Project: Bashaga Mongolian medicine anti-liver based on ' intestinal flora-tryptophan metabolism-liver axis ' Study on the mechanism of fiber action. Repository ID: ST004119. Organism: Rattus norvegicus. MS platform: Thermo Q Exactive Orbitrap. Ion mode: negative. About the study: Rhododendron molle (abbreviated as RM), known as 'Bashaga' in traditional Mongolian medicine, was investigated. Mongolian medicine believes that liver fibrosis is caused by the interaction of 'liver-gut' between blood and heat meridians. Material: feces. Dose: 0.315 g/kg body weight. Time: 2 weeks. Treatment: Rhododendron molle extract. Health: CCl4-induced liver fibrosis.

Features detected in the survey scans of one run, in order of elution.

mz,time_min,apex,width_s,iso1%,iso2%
405.290,9.52,4.8e4,17,-,-
215.868,9.52,4.7e4,19,-,-
526.129,9.52,4.1e4,9,-,-
257.212,9.56,4.2e5,9,15,-
473.327,9.56,2.8e5,11,31,-
401.269,9.56,2.6e5,11,-,-
313.111,9.56,2.3e5,9,-,-
342.114,9.56,2.0e5,19,-,-
293.248,9.56,1.3e5,17,-,-
489.322,9.56,1.0e5,9,-,-
511.305,9.56,9.8e4,15,-,-
180.899,9.56,7.4e4,34,-,-
411.880,9.56,6.0e4,50,-,-
529.320,9.56,6.0e4,19,-,-
125.872,9.56,5.3e4,17,-,-
598.298,9.56,5.0e4,15,-,-
275.906,9.56,4.4e4,52,-,-
234.158,9.56,4.2e4,19,-,-
127.869,9.56,3.9e4,17,-,-
235.926,9.56,3.8e4,45,-,-
444.311,9.59,3.1e5,6,26,-
591.318,9.59,1.8e5,9,39,-
501.319,9.59,1.2e5,13,37,-
485.327,9.59,1.2e5,9,-,-
447.348,9.59,1.2e5,9,-,-
535.400,9.59,1.1e5,43,35,-
332.085,9.59,6.3e4,15,-,-
241.899,9.59,6.0e4,21,-,-
336.859,9.59,5.6e4,19,-,-
493.262,9.59,4.1e4,30,-,-
188.932,9.59,3.8e4,15,-,-
627.483,9.59,3.8e4,17,-,-
174.863,9.59,3.5e4,13,-,-
217.865,9.59,3.4e4,24,-,-
700.906,9.59,3.4e4,43,-,-
195.905,9.59,3.3e4,19,-,-
458.085,9.63,4.1e5,6,-,-
457.332,9.63,2.7e5,9,31,-
685.348,9.63,1.7e5,6,-,-
471.311,9.63,1.1e5,11,-,-
421.332,9.63,8.6e4,26,35,-
358.242,9.63,7.9e4,11,-,-
507.314,9.63,6.9e4,17,-,-
475.379,9.63,4.8e4,11,-,-
443.173,9.66,5.2e5,9,27,59
482.146,9.66,3.6e5,9,-,-
460.082,9.66,3.3e5,11,26,-
537.320,9.66,3.1e5,9,57,-
410.327,9.66,2.6e5,9,-,-
413.163,9.66,2.0e5,9,-,-
473.363,9.66,1.9e5,22,-,-
395.174,9.66,1.7e5,9,-,-
559.400,9.66,1.5e5,7,-,-
442.166,9.66,1.5e5,9,-,-
585.351,9.66,1.3e5,9,-,-
479.154,9.66,1.3e5,9,-,-
468.114,9.66,1.1e5,9,-,-
447.311,9.66,1.0e5,9,-,-
447.169,9.66,1.0e5,9,-,-
636.349,9.66,1.0e5,9,-,-
535.308,9.66,1.0e5,19,34,-
543.099,9.66,9.6e4,9,-,-
363.215,9.66,8.5e4,7,-,-
513.162,9.66,7.2e4,9,-,-
349.274,9.66,6.7e4,24,-,-
502.349,9.66,6.4e4,7,-,-
640.291,9.66,6.3e4,11,-,-
425.200,9.66,5.9e4,11,-,-
371.226,9.66,5.8e4,17,-,-
558.332,9.66,5.1e4,7,-,-
513.319,9.70,1.8e5,11,-,-
388.306,9.70,1.4e5,13,-,-
312.254,9.70,1.3e5,9,-,-
496.328,9.70,1.2e5,11,-,-
437.327,9.70,1.0e5,11,-,-
338.859,9.70,5.5e4,35,-,-
545.257,9.70,4.9e4,7,-,-
145.930,9.70,3.9e4,47,-,-
321.243,9.74,3.1e5,9,23,-
467.314,9.74,2.7e5,13,22,35
443.349,9.74,2.4e5,9,23,-
494.333,9.74,2.2e5,11,-,-
460.339,9.74,1.9e5,11,-,-
711.415,9.74,1.1e5,9,-,-
419.316,9.74,1.1e5,6,-,-
429.300,9.74,9.8e4,15,-,-
171.946,9.74,4.4e4,60,-,-
637.467,9.74,4.1e4,17,-,-
372.275,9.74,3.7e4,17,-,-
523.304,9.77,4.2e5,9,32,-
354.150,9.77,3.5e5,9,-,-
407.202,9.77,1.5e5,7,-,-
396.092,9.77,1.4e5,13,-,-
540.293,9.77,1.4e5,7,-,-
647.361,9.77,1.4e5,24,64,-
398.089,9.77,1.4e5,13,-,-
567.332,9.77,6.7e4,11,-,-
157.930,9.77,6.0e4,11,-,-
475.342,9.81,5.7e5,9,36,-
118.926,9.81,2.1e5,110,-,-
350.270,9.81,1.7e5,11,-,-
356.280,9.81,1.7e5,9,-,-
557.293,9.81,1.6e5,7,-,-
463.343,9.81,1.2e5,9,-,-
605.442,9.81,1.1e5,30,34,-
582.233,9.81,9.4e4,9,-,-
352.285,9.81,8.9e4,7,-,-
701.374,9.81,8.8e4,17,-,-
571.400,9.81,8.5e4,11,-,-
148.918,9.81,6.1e4,52,-,-
531.373,9.81,3.9e4,9,-,-
595.384,9.85,5.3e5,9,44,-
538.323,9.85,3.7e5,9,-,-
459.311,9.85,2.7e5,9,33,-
150.888,9.85,2.3e5,13,-,-
671.364,9.85,2.2e5,7,-,-
511.304,9.85,1.1e5,11,-,-
475.327,9.85,1.0e5,13,-,-
499.309,9.85,6.4e4,24,-,-
417.300,9.85,6.0e4,15,-,-
523.364,9.85,5.0e4,11,-,-
606.481,9.85,3.4e4,35,-,-
413.306,9.88,5.4e5,9,28,-
655.337,9.88,4.9e5,9,40,-
283.228,9.88,2.5e5,11,-,-
638.347,9.88,2.1e5,6,-,-
326.270,9.88,1.8e5,13,-,-
589.302,9.88,1.4e5,9,-,-
797.557,9.88,1.3e5,13,-,-
129.935,9.88,1.0e5,50,-,-
557.315,9.88,6.8e4,15,-,-
446.323,9.88,5.5e4,6,-,-
535.273,9.88,5.5e4,11,35,-
194.923,9.88,4.8e4,39,-,-
260.916,9.88,3.9e4,50,-,-
525.289,9.88,3.3e4,13,-,-
112.984,9.92,4.6e5,82,-,-
498.343,9.92,2.3e5,24,30,-
173.925,9.92,1.6e5,50,-,-
471.324,9.92,1.3e5,11,-,-
481.353,9.92,8.4e4,20,-,-
429.333,9.92,7.5e4,9,-,-
398.212,9.92,7.2e4,11,-,-
328.903,9.92,6.6e4,56,-,-
369.210,9.92,6.1e4,13,-,-
215.001,9.92,4.2e4,26,-,-
509.384,9.92,4.2e4,19,-,-
499.268,9.92,3.7e4,11,-,-
192.928,9.95,1.3e5,69,-,-
435.312,9.95,1.2e5,15,-,-
469.257,9.95,1.1e5,22,26,-
457.332,9.95,5.9e4,11,-,-
538.422,9.95,5.6e4,9,-,-
489.230,9.95,5.5e4,24,-,-
425.283,9.95,5.2e4,11,-,-
119.906,9.95,4.2e4,19,-,-
384.257,9.95,4.1e4,6,-,-
447.348,9.99,2.4e5,11,33,-
313.274,9.99,2.0e5,9,-,-
146.922,9.99,1.0e5,9,-,-
209.918,9.99,9.2e4,75,-,-
163.896,9.99,6.5e4,43,-,-
396.891,9.99,5.8e4,35,-,-
505.226,10.02,5.8e5,6,41,7
427.282,10.02,4.8e5,9,30,-
312.254,10.02,4.3e5,9,-,-
473.288,10.02,4.2e5,6,28,-
490.278,10.02,3.1e5,6,-,-
495.270,10.02,1.1e5,9,-,-
496.328,10.02,7.5e4,11,-,-
469.298,10.02,7.4e4,11,-,-
365.073,10.02,5.4e4,13,-,-
265.141,10.02,4.4e4,13,-,-
177.091,10.02,3.7e4,15,-,-
365.231,10.06,2.9e5,6,-,-
439.246,10.06,2.8e5,24,30,-
471.347,10.06,2.2e5,11,28,-
350.125,10.06,1.6e5,19,-,-
397.168,10.06,1.6e5,11,-,-
594.376,10.06,9.9e4,13,-,-
424.285,10.06,7.4e4,6,-,-
347.259,10.06,6.7e4,22,-,-
226.830,10.06,3.6e4,24,-,-
471.311,10.10,4.1e5,9,36,-
401.142,10.10,3.3e5,9,-,-
453.195,10.10,2.7e5,6,36,-
372.257,10.10,2.0e5,9,-,-
333.135,10.10,1.5e5,19,-,-
523.304,10.10,1.4e5,9,-,-
115.915,10.10,6.1e4,43,-,-
363.910,10.10,3.3e4,41,-,-
564.338,10.13,3.7e5,11,31,-
701.431,10.13,2.4e5,9,-,-
118.926,10.13,2.1e5,11,-,-
431.316,10.13,9.7e4,13,-,-
405.065,10.13,4.7e4,19,-,-
537.320,10.17,1.3e5,17,-,-
146.921,10.17,7.8e4,32,-,-
352.285,10.17,7.0e4,15,-,-
364.286,10.17,5.4e4,13,-,-
191.107,10.17,5.0e4,52,-,-
406.145,10.20,3.8e5,9,28,-
374.270,10.20,2.8e5,9,-,-
486.268,10.20,2.8e5,9,-,-
577.359,10.20,1.6e5,9,-,-
512.298,10.20,6.3e4,17,-,-
229.915,10.20,4.6e4,26,-,-
629.439,10.20,4.2e4,11,-,-
564.436,10.20,3.5e4,9,-,-
467.299,10.20,3.4e4,15,-,-
472.339,10.24,4.7e5,11,20,-
455.349,10.24,3.5e5,11,28,-
607.458,10.24,2.8e5,13,47,-
462.120,10.24,2.8e5,9,-,-
396.116,10.24,2.4e5,9,-,-
482.396,10.24,2.0e5,6,-,-
461.327,10.24,2.0e5,9,-,-
507.273,10.24,1.3e5,11,-,-
375.148,10.24,1.0e5,9,-,-
621.436,10.24,1.0e5,15,50,-
639.483,10.24,7.9e4,9,-,-
427.297,10.24,6.6e4,6,-,-
409.343,10.24,6.3e4,6,-,-
306.823,10.24,3.5e4,26,-,-
371.153,10.28,4.7e5,9,-,-
354.150,10.28,2.5e5,9,-,-
391.306,10.28,2.1e5,13,-,-
407.202,10.28,2.0e5,9,-,-
609.473,10.28,1.6e5,9,-,-
447.347,10.28,1.4e5,9,-,-
411.145,10.28,1.3e5,11,-,-
329.186,10.28,1.2e5,13,-,-
382.296,10.28,1.2e5,11,-,-
459.348,10.28,1.1e5,13,37,-
225.222,10.28,1.0e5,9,-,-
440.210,10.28,8.7e4,15,-,-
115.915,10.28,8.0e4,24,-,-
408.273,10.28,4.9e4,15,-,-
410.273,10.31,3.7e5,11,25,-
370.220,10.31,2.7e5,9,-,-
457.332,10.31,2.2e5,9,25,-
453.195,10.31,1.9e5,9,-,-
421.218,10.31,1.6e5,9,-,-
340.171,10.31,1.6e5,9,-,-
441.231,10.31,1.6e5,17,24,-
368.165,10.31,1.5e5,6,-,-
473.291,10.31,1.1e5,13,-,-
384.161,10.31,9.1e4,9,-,-
257.846,10.31,8.1e4,32,-,-
343.202,10.31,5.3e4,6,-,-
411.185,10.31,5.1e4,11,-,-
587.467,10.31,4.2e4,39,-,-
217.853,10.35,1.4e5,49,-,-
174.863,10.35,3.6e4,37,-,-
466.307,10.38,2.7e5,174,-,-
199.850,10.38,1.3e5,45,21,-
461.363,10.38,1.3e5,11,33,-
347.226,10.38,1.3e5,41,-,-
134.895,10.38,9.1e4,11,-,-
415.321,10.38,8.8e4,13,-,-
214.859,10.38,6.2e4,51,-,-
274.885,10.38,5.1e4,34,-,-
225.149,10.38,4.9e4,34,-,-
116.933,10.38,4.1e4,17,-,-
189.850,10.38,4.0e4,35,-,-
378.753,10.38,3.9e4,24,-,-
254.851,10.38,3.9e4,17,-,-
509.288,10.42,5.3e5,9,-,-
346.100,10.42,3.0e5,11,20,-
356.129,10.42,2.7e5,17,-,-
412.104,10.42,2.2e5,9,-,-
463.284,10.42,2.1e5,11,27,-
473.363,10.42,2.1e5,15,26,-
526.278,10.42,1.9e5,9,-,-
325.132,10.42,1.6e5,13,-,-
325.217,10.42,1.5e5,9,-,-
540.217,10.42,1.5e5,7,-,-
323.259,10.42,1.2e5,9,-,-
116.923,10.42,8.9e4,62,-,-
339.127,10.42,8.3e4,13,-,-
477.304,10.42,5.7e4,41,-,-
365.140,10.42,5.1e4,21,-,-
116.893,10.42,5.1e4,39,-,-
645.541,10.42,4.7e4,23,-,-
163.912,10.42,4.7e4,21,-,-
522.386,10.42,4.7e4,9,-,-
352.905,10.42,4.2e4,26,-,-
129.018,10.42,3.9e4,19,-,-
256.846,10.46,2.8e5,49,-,-
431.316,10.46,1.7e5,15,28,-
184.915,10.46,1.4e5,64,-,-
310.841,10.46,3.4e4,19,-,-
130.040,10.46,3.4e4,37,-,-
338.270,10.49,3.4e5,17,-,-
715.390,10.49,2.6e5,8,32,-
299.259,10.49,2.2e5,8,-,-
327.290,10.49,2.1e5,11,-,-
386.291,10.49,1.9e5,8,-,-
475.343,10.49,1.5e5,8,-,-
399.184,10.49,9.9e4,8,-,-
400.285,10.49,9.7e4,15,-,-
323.813,10.49,6.9e4,17,-,-
218.852,10.49,5.2e4,26,-,-
332.932,10.49,3.7e4,17,-,-
338.761,10.49,3.7e4,19,-,-
531.241,10.49,3.4e4,15,-,-
182.006,10.49,3.3e4,17,-,-
378.301,10.53,6.0e5,8,24,-
478.226,10.53,1.4e5,8,42,-
565.359,10.53,6.5e4,8,-,-
235.843,10.53,5.1e4,11,-,-
452.923,10.53,4.7e4,8,-,-
375.184,10.53,4.3e4,13,-,-
316.779,10.53,4.1e4,30,-,-
628.551,10.53,4.1e4,21,-,-
763.536,10.53,3.8e4,17,-,-
376.853,10.53,3.5e4,17,-,-
222.001,10.53,3.4e4,19,-,-
382.130,10.53,3.3e4,30,-,-
327.233,10.56,2.4e5,6,-,-
512.135,10.56,2.0e5,8,-,-
425.163,10.56,1.3e5,8,-,-
357.174,10.56,1.2e5,6,-,-
366.301,10.56,1.2e5,13,-,-
443.152,10.56,9.2e4,8,-,-
342.872,10.56,6.4e4,21,-,-
705.527,10.56,6.0e4,8,-,-
704.520,10.56,4.7e4,8,-,-
418.915,10.56,4.5e4,19,-,-
257.856,10.56,4.2e4,36,-,-
157.011,10.56,4.0e4,13,-,-
211.914,10.56,3.6e4,11,-,-
227.906,10.56,3.6e4,15,-,-
559.407,10.60,5.2e5,8,-,-
118.926,10.60,3.6e5,26,-,-
541.262,10.60,2.9e5,8,39,-
397.168,10.60,1.4e5,8,-,-
365.230,10.60,1.3e5,8,-,-
447.348,10.60,9.9e4,11,-,-
197.962,10.60,9.6e4,51,-,-
535.308,10.60,8.8e4,26,-,-
573.288,10.60,7.2e4,6,-,-
174.886,10.60,5.7e4,34,-,-
238.835,10.60,5.5e4,36,-,-
966.573,10.60,5.3e4,17,-,-
427.179,10.60,5.0e4,17,-,-
282.940,10.60,4.9e4,56,-,-
265.056,10.60,4.5e4,45,-,-
213.015,10.60,4.4e4,13,-,-
487.272,10.60,4.3e4,15,-,-
427.849,10.60,3.7e4,11,-,-
538.372,10.60,3.3e4,36,-,-
475.251,10.63,2.6e5,13,39,-
433.331,10.63,2.5e5,13,-,-
553.320,10.63,2.1e5,15,35,-
427.215,10.63,2.0e5,6,-,-
488.210,10.63,1.5e5,11,-,-
137.023,10.63,1.4e5,79,-,-
521.382,10.63,9.7e4,26,-,-
321.043,10.63,9.4e4,13,-,-
431.192,10.63,9.2e4,11,-,-
459.347,10.63,8.8e4,13,-,-
456.272,10.63,8.6e4,13,-,-
430.298,10.63,8.1e4,13,-,-
185.968,10.63,5.9e4,26,-,-
364.981,10.63,5.5e4,8,-,-
157.970,10.63,5.1e4,58,-,-
535.273,10.63,4.9e4,19,-,-
509.328,10.63,4.4e4,17,-,-
413.881,10.63,4.1e4,21,-,-
238.931,10.63,3.9e4,11,-,-
266.984,10.63,3.6e4,21,-,-
323.909,10.63,3.5e4,49,-,-
352.285,10.67,2.0e5,17,-,-
438.120,10.67,9.8e4,9,-,-
497.293,10.67,9.0e4,43,-,-
382.145,10.67,8.8e4,11,-,-
455.320,10.67,8.4e4,6,-,-
416.337,10.67,7.3e4,9,-,-
254.988,10.67,6.3e4,47,-,-
223.840,10.67,6.2e4,28,-,-
355.321,10.67,5.1e4,17,-,-
455.401,10.67,4.7e4,32,-,-
452.211,10.67,4.3e4,15,-,-
117.018,10.67,4.2e4,54,-,-
129.974,10.70,5.2e5,62,-,-
118.925,10.70,3.8e5,11,-,-
474.354,10.70,3.8e5,13,26,-
457.364,10.70,3.3e5,9,-,-
453.333,10.70,2.2e5,11,-,-
284.841,10.70,1.8e5,41,-,-
267.928,10.70,1.8e5,71,-,-
470.323,10.70,1.5e5,11,-,-
115.915,10.70,1.1e5,26,-,-
517.075,10.70,8.9e4,11,-,-
401.925,10.70,7.0e4,41,-,-
212.910,10.70,6.3e4,28,-,-
253.144,10.74,1.3e5,56,-,-
340.285,10.74,1.2e5,13,-,-
502.245,10.74,1.0e5,13,-,-
